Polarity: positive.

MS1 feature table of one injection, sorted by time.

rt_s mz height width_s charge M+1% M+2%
779 140.470 4.1e0 4 - - -
780 100.011 1.7e1 19 - - -
780 113.016 3.0e1 27 - - -
780 101.508 1.3e1 6 - - -
780 108.962 8.1e0 4 - - -
781 110.975 5.2e0 7 - - -
781 111.866 3.0e0 4 - - -
781 142.992 1.7e1 4 - - -
781 140.952 1.4e1 7 - - -
781 354.922 3.0e0 5 - - -
782 114.068 6.1e0 5 - - -
782 165.985 2.1e1 5 - - -
782 109.520 6.9e0 5 - - -
783 141.957 3.4e1 3 - - -
783 112.518 2.7e1 26 - - -
783 100.959 7.1e0 7 - - -
783 508.732 2.0e0 4 - - -
784 140.960 1.5e1 5 - - -
784 101.006 6.9e0 3 - - -
784 473.340 6.1e0 4 - - -
784 112.064 2.0e0 3 - - -
785 145.958 2.0e1 3 - - -
785 144.981 1.6e1 7 - - -
785 186.976 3.7e1 6 - - -
785 115.961 2.5e1 3 - - -
785 137.963 1.0e1 7 - - -
786 101.067 1.0e1 9 - - -
786 167.985 5.1e0 4 - - -
786 289.901 3.0e0 5 - - -
786 112.438 2.6e0 4 - - -
787 113.965 2.8e1 18 - - -
787 243.886 2.8e1 8 - - -
787 109.523 5.1e0 4 - - -
787 140.995 3.1e1 8 - - -
787 165.983 2.1e1 8 - - -
788 385.288 7.1e0 5 - - -
788 127.981 4.1e0 5 - - -
788 241.889 2.8e1 4 - - -
788 417.246 8.4e0 3 - - -
788 130.012 6.1e0 10 - - -
788 319.280 3.0e0 5 - - -
789 124.953 1.3e1 3 - - -
789 128.947 1.2e1 3 - - -
789 213.891 5.1e0 3 - - -
789 114.962 3.0e0 7 - - -
789 113.012 2.1e1 3 - - -
790 102.510 7.1e0 4 - - -
790 111.866 3.0e0 5 - - -
790 101.509 1.5e1 10 - - -
790 273.169 5.3e0 5 - - -
790 109.977 4.1e0 3 - - -
791 154.972 2.3e1 4 - - -
791 313.901 1.6e1 4 - - -
791 258.896 9.6e0 4 - - -
791 435.249 6.1e0 6 - - -
791 114.080 5.1e0 5 - - -
791 147.064 2.0e0 5 - - -
792 100.014 1.6e1 7 - - -
792 526.421 5.1e0 8 - - -
793 140.951 1.2e1 5 - - -
793 158.005 6.1e0 7 - - -
793 160.976 7.1e0 6 - - -
793 112.331 5.1e0 6 - - -
793 111.787 4.1e0 4 - - -
794 145.956 2.2e1 6 - - -
794 100.959 9.1e0 5 - - -
794 112.966 1.0e1 5 - - -
794 108.962 7.1e0 10 - - -
795 146.977 5.1e0 5 - - -
796 101.072 1.5e1 4 - - -
796 108.015 1.1e1 4 - - -
796 473.252 8.8e0 4 - - -
796 185.984 5.1e0 5 - - -
797 154.968 2.5e1 2 - - -
797 537.186 1.1e1 4 - - -
797 183.962 7.3e0 4 - - -
797 117.962 1.2e1 4 - - -
798 539.186 2.0e1 5 - - -
798 100.010 1.7e1 10 - - -
798 270.094 1.1e1 5 - - -
798 224.989 7.1e0 5 - - -
798 243.889 3.3e1 14 - - -
798 145.953 2.1e1 4 - - -
799 137.969 1.5e1 4 - - -
799 102.124 6.1e0 5 - - -
799 540.168 4.7e0 4 - - -
800 101.008 1.1e1 13 - - -
800 101.967 7.1e0 10 - - -
800 541.216 9.6e0 4 - - -
801 154.972 2.1e1 5 - - -
801 112.969 6.1e0 2 - - -
801 578.206 5.1e0 4 - - -
801 126.977 5.6e0 4 - - -
802 290.603 1.1e1 5 - - -
802 102.127 7.1e0 3 - - -
802 272.902 6.1e0 4 - - -
803 110.521 9.3e0 3 - - -
804 101.072 1.9e1 10 - - -
804 144.982 1.1e1 5 - - -
804 130.973 7.1e0 4 - - -
804 137.967 1.2e1 6 - - -
804 111.961 7.1e0 7 - - -
804 146.978 7.1e0 4 - - -
805 163.988 7.1e0 6 - - -
805 149.027 7.1e0 3 - - -
805 314.886 6.1e0 3 - - -
805 100.013 1.8e1 8 - - -
805 284.917 1.5e1 8 - - -
805 158.004 1.1e1 4 - - -
806 165.989 2.2e1 4 - - -
806 101.969 5.1e0 5 - - -
806 312.262 2.2e1 5 - - -
806 101.509 1.4e1 5 - - -
807 126.966 7.1e0 5 - - -
808 223.993 2.8e1 5 - - -
808 125.971 1.1e1 5 - - -
808 245.882 1.3e1 5 - - -
808 112.972 7.4e0 7 - - -
809 241.885 3.3e1 4 - - -
809 284.914 2.2e1 6 - - -
809 101.505 1.0e1 6 - - -
809 140.953 2.0e1 5 - - -
810 465.262 3.6e1 5 - - -
810 114.015 6.5e0 4 - - -
810 113.015 2.8e1 12 - - -
810 128.955 1.1e1 8 - - -
810 111.397 2.0e0 6 - - -
811 158.961 2.8e1 5 - - -
811 138.975 1.0e1 6 - - -
811 482.396 9.1e0 5 - - -
812 223.988 2.8e1 16 - - -
812 113.966 2.7e1 8 - - -
812 103.958 4.1e0 6 - - -
812 141.001 3.7e1 5 - - -
812 245.879 1.2e1 4 - - -
812 291.106 3.0e0 4 - - -
813 539.197 1.5e1 6 - - -
813 114.019 1.0e1 5 - - -
813 182.189 8.1e0 6 - - -
814 465.262 2.6e1 7 - - -
814 101.072 2.1e1 6 - - -
814 167.985 4.1e0 3 - - -
815 100.958 6.1e0 16 - - -
815 137.969 1.7e1 10 - - -
816 795.517 4.1e0 3 - - -
816 243.891 3.4e1 4 - - -
816 111.390 5.1e0 5 - - -
817 408.344 5.1e0 5 - - -
817 804.579 4.1e0 7 - - -
817 102.509 4.1e0 7 - - -
818 165.984 2.7e1 6 - - -
819 154.964 1.7e1 4 - - -
819 130.967 9.1e0 3 - - -
820 101.508 1.2e1 6 - - -
820 115.965 2.3e1 12 - - -
820 483.268 1.5e1 3 - - -
820 790.584 1.3e1 6 - - -
820 128.953 9.1e0 7 - - -
820 101.503 7.0e0 3 - - -
820 578.171 5.1e0 4 - - -
820 774.563 4.1e0 7 - - -
821 270.095 1.4e1 5 - - -
821 183.970 7.1e0 4 - - -
822 313.907 1.4e1 4 - - -
822 110.511 3.0e0 7 - - -
822 102.130 1.1e1 9 - - -
822 126.971 7.1e0 6 - - -
823 145.956 3.0e1 15 - - -
823 539.200 1.6e1 5 - - -
823 114.017 1.2e1 8 - - -
823 101.970 6.7e0 4 - - -
823 336.333 5.1e0 5 - - -
824 144.984 1.2e1 6 - - -
824 113.966 2.3e1 11 - - -
825 417.235 5.1e0 4 - - -
825 124.968 5.1e0 4 - - -
825 101.012 9.0e0 7 - - -
825 702.554 6.2e0 6 - - -
826 243.885 3.5e1 8 - - -
826 556.468 7.1e0 5 - - -
827 101.963 4.1e0 5 - - -
828 141.980 3.8e1 5 - - -
828 112.515 3.0e1 14 - - -
828 102.128 1.0e1 6 - - -
828 149.020 7.4e0 8 - - -
828 113.963 2.3e1 19 - - -
828 399.313 9.1e0 5 - - -
829 241.881 2.9e1 7 - - -
829 112.967 9.4e0 3 - - -
829 707.465 7.9e0 6 - - -
829 158.964 2.8e1 7 - - -
829 156.994 1.2e1 5 - - -
829 112.904 3.5e0 4 - - -
830 178.993 9.7e0 8 - - -
830 137.964 8.1e0 3 - - -
831 114.017 6.7e0 3 - - -
831 242.889 6.1e0 3 - - -
831 141.956 2.8e1 8 - - -
831 685.516 6.1e0 4 - - -
831 102.510 3.0e0 5 - - -
832 142.992 2.3e1 11 - - -
832 178.985 7.1e0 4 - - -
833 145.956 2.7e1 8 - - -
833 137.970 1.1e1 3 - - -
834 154.968 1.7e1 5 - - -
834 482.416 7.1e0 5 - - -
834 153.954 5.1e0 4 - - -
834 165.981 1.4e1 4 - - -
834 182.193 8.1e0 5 - - -
835 245.886 2.0e1 5 - - -
835 117.961 1.1e1 12 - - -
835 417.241 1.1e1 5 - - -
836 101.004 7.1e0 3 - - -
837 100.011 2.5e1 22 - - -
837 149.028 7.6e0 8 - - -
838 115.965 2.7e1 19 - - -
838 166.986 5.1e0 5 - - -
838 101.071 2.3e1 29 - - -
838 284.904 1.8e1 4 - - -
838 108.966 4.1e0 6 - - -
838 140.462 4.1e0 4 - - -
839 614.483 9.1e0 5 - - -
839 140.953 8.7e0 5 - - -
839 834.592 1.0e1 3 - - -
840 149.020 1.0e1 4 - - -
840 182.190 8.4e0 6 - - -
840 151.959 4.1e0 3 - - -
841 114.018 8.5e0 9 - - -
841 571.461 4.9e0 4 - - -
841 110.519 4.1e0 2 - - -
841 158.963 2.0e1 4 - - -
841 245.879 2.0e1 3 - - -
841 142.988 1.7e1 4 - - -
841 452.393 1.0e1 6 - - -
841 355.288 5.1e0 5 - - -
842 153.954 8.1e0 5 - - -
843 125.969 9.7e0 7 - - -
843 246.878 5.1e0 5 - - -
844 111.861 3.4e0 4 - - -
844 102.508 5.8e0 14 - - -
845 241.889 2.8e1 6 - - -
845 337.262 6.1e0 7 - - -
845 140.472 3.0e0 5 - - -
846 584.481 8.1e0 5 - - -
846 113.964 2.4e1 13 - - -
847 448.265 2.9e1 3 - - -
847 284.914 2.7e1 8 - - -
847 140.949 1.1e1 4 - - -
847 335.155 9.1e0 7 - - -
848 311.255 3.0e1 7 - - -
848 101.010 1.2e1 8 - - -
848 526.419 1.0e1 3 - - -
848 540.182 1.0e1 7 - - -
848 149.021 7.1e0 5 - - -
848 620.610 5.1e0 5 - - -
848 443.323 1.4e1 9 - - -
848 187.971 7.8e0 4 - - -
848 215.892 7.1e0 5 - - -
848 161.971 6.1e0 10 - - -
849 241.884 2.4e1 6 - - -
849 399.303 1.2e1 6 - - -
849 790.587 1.0e1 5 - - -
849 117.968 8.1e0 4 - - -
849 109.519 6.1e0 7 - - -
849 130.973 1.0e1 4 - - -
849 540.540 6.1e0 5 - - -
850 270.098 3.0e1 11 - - -
850 483.272 2.0e1 5 - - -
850 271.091 1.5e1 8 - - -
850 422.392 9.1e0 4 - - -
850 291.611 7.1e0 4 - - -
850 125.972 8.1e0 7 - - -
850 282.924 7.1e0 4 - - -
851 505.254 2.8e1 4 - - -
851 153.977 5.1e0 5 - - -
851 101.008 1.0e1 4 - - -
852 448.259 3.5e1 7 - - -
852 466.272 3.3e1 2 - - -
852 142.989 1.9e1 7 - - -
852 537.199 1.1e1 3 - - -
852 685.116 8.1e0 4 - - -
852 408.365 8.1e0 4 - - -
853 101.070 2.4e1 5 - - -
853 526.427 9.1e0 5 - - -
853 158.960 2.4e1 4 - - -
853 102.126 9.1e0 6 - - -
853 109.525 4.1e0 6 - - -
854 165.987 2.0e1 5 - - -
854 114.016 1.1e1 8 - - -
854 538.504 4.1e0 5 - - -
854 539.191 3.3e1 7 - - -
854 311.258 3.3e1 7 - - -
854 145.958 3.0e1 6 - - -
854 505.261 2.5e1 2 - - -
855 274.850 4.1e0 3 - - -
855 102.130 8.1e0 3 - - -
855 124.960 6.1e0 6 - - -
856 466.264 3.4e1 3 - - -
856 270.096 3.0e1 13 - - -
856 633.404 9.1e0 4 - - -
856 707.488 7.1e0 6 - - -
856 715.183 7.1e0 5 - - -
856 103.957 6.1e0 7 - - -
856 438.385 6.1e0 5 - - -
856 178.990 9.3e0 2 - - -
856 524.504 5.6e0 8 - - -
857 137.965 1.2e1 12 - - -
857 466.410 1.2e1 5 - - -
858 113.969 1.7e1 6 - - -
858 531.377 1.1e1 9 - - -
858 273.171 7.1e0 2 - - -
858 540.181 1.0e1 4 - - -
859 100.011 1.9e1 14 - - -
859 149.021 5.4e0 5 - - -
859 159.974 5.1e0 4 - - -
859 158.967 1.8e1 4 - - -
859 144.986 1.5e1 4 - - -
859 146.983 7.1e0 7 - - -
860 145.953 2.7e1 5 - - -
860 271.095 1.6e1 7 - - -
861 389.820 6.1e0 5 - - -
862 467.277 1.7e1 9 - - -
862 443.324 1.7e1 5 - - -
862 421.343 5.1e0 2 - - -
862 500.489 5.1e0 3 - - -
862 290.614 1.4e1 4 - - -
862 117.957 1.0e1 4 - - -
862 146.976 6.1e0 4 - - -
862 594.562 6.1e0 5 - - -
863 338.350 1.6e1 4 - - -
863 158.960 1.5e1 3 - - -
863 101.012 1.1e1 10 - - -
863 113.511 7.1e0 4 - - -
863 575.425 6.6e0 5 - - -
863 540.425 6.1e0 5 - - -
863 113.961 1.5e1 3 - - -
863 179.992 5.1e0 9 - - -
864 101.507 1.3e1 20 - - -
864 111.976 7.7e0 7 - - -
864 527.437 7.1e0 6 - - -
864 101.069 1.8e1 4 - - -
864 540.188 1.0e1 4 - - -
864 167.987 6.1e0 9 - - -
864 128.958 5.1e0 3 - - -
865 570.449 1.4e1 7 - - -
865 112.119 2.7e0 5 - - -
865 182.180 9.1e0 4 - - -
866 505.247 2.3e1 6 - - -
866 165.987 1.4e1 6 - - -
866 117.961 8.1e0 6 - - -
866 369.178 5.1e0 5 - - -
867 448.258 2.3e1 8 - - -
867 101.008 1.0e1 7 - - -
867 140.953 7.7e0 5 - - -
867 149.029 5.3e0 4 - - -
867 483.267 1.3e1 3 - - -
867 494.807 7.2e0 4 - - -
868 541.202 2.3e1 10 - - -
868 492.461 9.1e0 4 - - -
868 543.177 1.0e1 4 - - -
869 485.285 1.5e1 5 - - -
869 114.017 1.4e1 3 - - -
869 111.926 5.1e0 6 - - -
870 539.186 3.4e1 7 - - -
870 467.271 1.3e1 3 - - -
870 566.564 9.8e0 5 - - -
870 508.264 5.1e0 5 - - -
870 544.502 4.1e0 9 - - -
871 927.245 9.1e0 3 - - -
871 113.516 6.1e0 5 - - -
871 314.903 5.5e0 3 - - -
871 179.067 5.1e0 6 - - -
872 539.202 3.0e1 5 - - -
872 244.885 1.3e1 5 - - -
872 102.126 1.3e1 9 - - -
872 470.469 5.1e0 4 - - -
872 113.966 2.1e1 5 - - -
872 687.105 8.1e0 3 - - -
873 494.458 1.0e1 6 - - -
873 100.956 7.1e0 6 - - -
873 102.084 6.1e0 4 - - -
873 172.987 4.1e0 2 - - -
873 101.071 2.2e1 4 - - -
873 111.977 7.3e0 3 - - -
873 450.396 7.1e0 5 - - -
873 287.916 6.1e0 4 - - -
874 187.976 5.1e0 4 - - -
874 124.963 5.1e0 3 - - -
874 485.284 1.0e1 5 - - -
874 927.229 9.1e0 5 - - -
874 112.968 3.6e0 7 - - -
875 115.965 2.1e1 6 - - -
875 622.637 9.1e0 6 - - -
875 199.177 4.1e0 4 - - -
875 113.515 5.2e0 14 - - -
876 256.265 2.7e1 9 - - -
876 448.243 1.8e1 4 - - -
876 580.581 9.1e0 9 - - -
876 492.446 7.1e0 3 - - -
876 623.592 5.1e0 4 - - -
